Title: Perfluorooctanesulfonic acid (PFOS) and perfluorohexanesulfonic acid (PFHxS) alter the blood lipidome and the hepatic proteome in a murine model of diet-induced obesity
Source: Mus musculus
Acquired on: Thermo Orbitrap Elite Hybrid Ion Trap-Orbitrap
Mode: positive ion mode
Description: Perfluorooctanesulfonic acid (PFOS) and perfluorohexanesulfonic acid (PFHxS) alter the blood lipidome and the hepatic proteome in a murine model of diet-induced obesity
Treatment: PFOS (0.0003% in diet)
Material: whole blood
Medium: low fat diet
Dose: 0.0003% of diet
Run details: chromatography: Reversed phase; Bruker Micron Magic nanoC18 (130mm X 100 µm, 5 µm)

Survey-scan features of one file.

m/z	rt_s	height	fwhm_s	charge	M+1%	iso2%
650.178	2939	6.5e4	37	1	60	35
636.162	2939	3.6e4	33	1	51	33
359.063	2943	5.8e4	133	-	-	-
684.202	2951	1.1e6	81	1	52	30
664.456	2951	9.6e5	69	1	20	3
667.176	2951	9.5e5	81	1	52	31
1112.288	2951	9.4e5	116	1	91	-
651.145	2951	9.3e5	89	1	49	30
1111.287	2951	8.4e5	123	-	-	-
764.573	2951	8.1e5	41	1	47	12
595.136	2951	7.7e5	45	1	41	26
1185.306	2951	5.2e5	120	1	115	-
1261.324	2951	2.6e5	116	1	82	51
1041.265	2951	2.1e5	123	-	-	-
685.434	2951	1.2e5	81	1	47	12
1021.237	2951	5.1e4	116	1	92	70
1265.321	2951	3.9e4	104	1	51	-
612.163	2955	3.7e5	45	1	40	24
607.390	2955	2.0e5	66	1	36	-
551.328	2955	5.9e4	65	-	-	-
429.089	2972	2.0e7	72	1	44	28
445.120	2972	1.7e7	56	1	44	28
359.028	2972	3.1e6	95	1	21	15
663.453	2972	2.2e6	73	-	-	-
489.056	2972	6.7e5	104	1	27	20
531.407	2972	4.0e5	93	1	31	5
400.985	2972	3.4e5	117	1	23	15
433.082	2972	2.7e5	68	1	15	5
475.003	2972	2.5e5	108	1	30	21
449.114	2972	2.0e5	52	1	15	-
418.995	2972	1.8e5	108	1	29	17
564.074	2972	1.4e5	128	-	-	-
357.049	2972	1.3e5	68	1	21	-
1264.321	2972	6.3e4	112	-	-	-
727.144	2972	6.2e4	123	1	71	58
495.266	2972	5.7e4	57	1	33	-
362.024	2972	5.4e4	92	-	-	-
413.058	2972	4.1e4	87	-	-	-
623.040	2972	4.0e4	128	1	61	38
460.951	2972	3.9e4	92	1	48	-
369.989	2972	3.7e4	104	-	-	-
1095.256	2972	3.3e4	116	1	104	-
462.147	2976	3.7e5	127	-	-	-
538.538	2976	7.5e4	97	-	-	-
402.964	2976	5.2e4	104	-	-	-
352.340	2984	5.0e5	57	1	18	-
557.151	2984	7.0e4	61	1	48	25
467.102	2988	2.6e6	123	1	33	17
565.566	2988	2.1e5	92	1	36	-
536.165	2988	1.2e5	89	1	41	26
639.628	2988	6.1e4	128	1	55	-
471.095	2988	3.4e4	95	-	-	-
949.218	2991	3.0e5	87	-	-	-
689.157	2991	1.5e5	52	1	55	33
1116.283	2991	1.4e5	120	-	-	-
549.022	2991	9.1e4	120	-	-	-
506.088	2991	4.2e4	61	-	-	-
541.120	2991	3.5e4	48	1	39	-
397.383	3000	4.8e4	81	-	-	-
369.122	3000	4.0e4	68	-	-	-
507.084	3000	3.6e4	96	1	33	-
551.018	3000	3.3e4	116	-	-	-
503.108	3004	2.6e7	39	1	49	36
415.037	3004	4.4e6	91	1	32	20
519.139	3004	3.8e6	43	1	43	20
577.126	3004	6.2e5	112	1	42	25
1114.286	3004	5.3e5	116	1	58	-
507.101	3004	5.0e5	35	1	23	4
373.098	3004	4.2e5	72	1	13	6
563.074	3004	3.6e5	124	-	-	-
521.118	3004	3.0e5	63	1	36	22
367.992	3004	2.7e5	145	1	19	-
1189.303	3004	2.3e5	116	1	53	22
447.100	3004	1.8e5	92	1	28	20
579.105	3004	1.5e5	120	1	44	29
565.071	3004	1.1e5	108	1	32	16
357.072	3004	1.0e5	88	-	-	-
931.203	3004	1.0e5	66	1	79	69
1042.264	3004	9.8e4	123	1	38	-
382.044	3004	9.6e4	95	1	26	-
399.005	3004	5.4e4	103	1	26	30
523.132	3004	5.2e4	51	1	32	-
419.030	3004	5.2e4	58	-	-	-
433.047	3004	4.9e4	58	1	31	-
550.021	3004	4.5e4	116	-	-	-
768.137	3004	3.7e4	79	1	65	38
741.196	3008	2.2e7	55	1	73	62
963.251	3008	6.1e6	87	1	95	87
725.165	3008	3.9e6	55	1	66	45
1037.268	3008	7.3e5	123	1	99	89
947.219	3008	4.2e5	115	1	82	-
593.157	3008	2.5e5	62	1	43	25
1259.325	3008	2.1e5	116	1	118	-
969.245	3008	2.1e5	87	-	-	-
950.218	3008	1.6e5	115	1	54	21
431.068	3008	1.5e5	44	1	33	24
637.092	3008	1.4e5	128	1	52	37
653.125	3008	1.3e5	66	1	58	36
373.080	3008	1.1e5	124	1	27	24
389.112	3008	1.1e5	51	1	23	19
1117.282	3008	6.2e4	112	-	-	-
801.180	3008	5.8e4	66	-	-	-
711.111	3008	5.3e4	124	1	61	52
358.071	3008	3.7e4	55	-	-	-
803.159	3008	3.5e4	55	1	54	-
361.032	3008	3.3e4	99	-	-	-
565.054	3012	3.2e4	123	1	48	-
781.188	3027	2.8e7	55	1	74	62
968.246	3027	5.5e5	87	-	-	-
855.205	3027	4.6e5	55	1	65	53
1078.261	3027	2.6e5	66	1	80	48
729.161	3027	2.6e5	55	1	36	-
1151.279	3027	2.4e5	70	1	100	102
1225.299	3027	1.2e5	70	1	113	-
841.153	3027	1.0e5	67	1	59	50
800.158	3027	8.3e4	47	-	-	-
906.258	3027	8.2e4	35	1	81	53
553.389	3027	7.1e4	79	1	35	-
767.137	3027	6.5e4	70	-	-	-
602.179	3027	5.7e4	59	-	-	-
767.175	3027	5.4e4	51	1	64	-
751.194	3027	5.0e4	55	-	-	-
1294.362	3027	4.6e4	36	1	99	-
748.187	3027	4.5e4	55	-	-	-
795.219	3027	4.3e4	55	1	46	34
837.198	3027	4.2e4	54	1	74	-
766.161	3027	4.2e4	59	-	-	-
1056.274	3027	3.9e4	51	1	95	-
765.153	3027	3.6e4	55	-	-	-
804.242	3027	3.6e4	38	1	58	-
927.247	3027	3.4e4	66	1	70	-
762.219	3027	3.2e4	35	-	-	-
989.211	3027	3.1e4	55	1	57	-
776.234	3031	1.8e7	54	1	73	61
1003.243	3031	3.2e6	55	1	94	78
929.224	3031	1.9e5	70	1	84	52
924.269	3031	1.4e5	44	1	78	56
801.160	3031	1.1e5	79	1	59	-
463.147	3031	8.6e4	127	-	-	-
860.325	3031	8.2e4	31	1	51	41
464.143	3031	6.2e4	123	1	22	-
908.237	3031	5.8e4	47	1	78	52
645.204	3031	4.8e4	47	1	58	29
980.277	3031	3.8e4	43	-	-	-
926.247	3031	3.2e4	31	-	-	-
998.287	3035	2.4e6	44	1	88	76
815.213	3035	6.9e5	70	1	72	53
850.250	3035	2.7e5	47	1	78	54
1077.261	3035	2.3e5	66	-	-	-
1072.305	3035	2.0e5	44	1	96	86
1146.324	3035	1.8e5	36	1	112	108
799.180	3035	1.1e5	91	1	71	-
1220.343	3035	1.0e5	36	1	119	108
707.169	3035	9.0e4	82	1	54	47
762.181	3035	8.0e4	63	1	66	58
970.244	3035	6.8e4	91	-	-	-
832.293	3035	6.1e4	31	1	73	70
691.137	3035	5.8e4	47	1	48	35
758.222	3035	5.7e4	44	1	72	42
1299.317	3035	5.7e4	66	1	94	96
1082.381	3035	5.0e4	31	1	83	81
913.192	3035	4.2e4	67	1	91	74
981.277	3035	4.1e4	59	1	69	-
669.155	3035	4.1e4	66	-	-	-
983.255	3035	3.7e4	36	1	80	-
982.254	3035	3.6e4	36	-	-	-
765.214	3035	3.2e4	51	1	57	-
797.160	3039	3.3e5	47	1	57	49
803.169	3039	1.6e5	43	1	68	44
617.155	3039	1.2e5	56	1	46	31
790.246	3039	9.0e4	44	1	53	47
804.262	3039	6.5e4	47	1	60	-
836.198	3039	6.2e4	47	-	-	-
817.257	3039	4.5e4	36	1	77	74
612.199	3039	4.3e4	52	-	-	-
752.195	3039	3.3e4	67	1	62	-
603.175	3039	3.2e4	56	-	-	-
601.178	3043	1.2e5	59	-	-	-
720.591	3043	4.2e4	60	-	-	-
988.212	3043	3.9e4	36	-	-	-
803.242	3043	3.6e4	47	-	-	-
603.139	3043	3.3e4	56	1	50	-
747.609	3043	3.2e4	60	-	-	-
789.617	3047	1.3e5	64	1	27	-
764.523	3047	5.2e4	56	-	-	-
784.584	3047	5.2e4	64	-	-	-
702.214	3047	4.4e4	47	-	-	-
927.268	3047	4.1e4	47	-	-	-
686.182	3047	4.0e4	56	-	-	-
760.586	3059	9.0e5	64	1	41	9
734.570	3059	2.8e5	64	1	42	9
788.614	3059	2.7e5	64	-	-	-
782.567	3059	2.1e5	64	1	45	-
786.598	3059	1.6e5	64	1	45	-
758.570	3059	1.5e5	56	1	47	-
746.605	3059	7.7e4	64	-	-	-
732.554	3059	6.5e4	60	-	-	-
810.598	3059	6.4e4	56	1	55	-
756.552	3059	6.1e4	56	1	37	-
814.631	3059	4.6e4	56	-	-	-
753.613	3059	4.2e4	51	-	-	-
808.582	3059	3.3e4	64	1	57	-
432.086	3091	4.7e5	56	-	-	-
352.340	3095	6.9e5	49	1	23	2
397.383	3095	1.1e5	56	1	21	3
395.102	3116	1.2e5	71	1	11	-
393.086	3151	5.2e4	22	1	10	-
451.164	3153	4.4e5	35	1	22	2
473.146	3153	1.9e5	35	1	16	-
520.339	3187	7.5e4	45	1	23	3
779.231	3194	2.5e5	91	-	-	-
780.228	3206	9.6e4	76	1	29	7
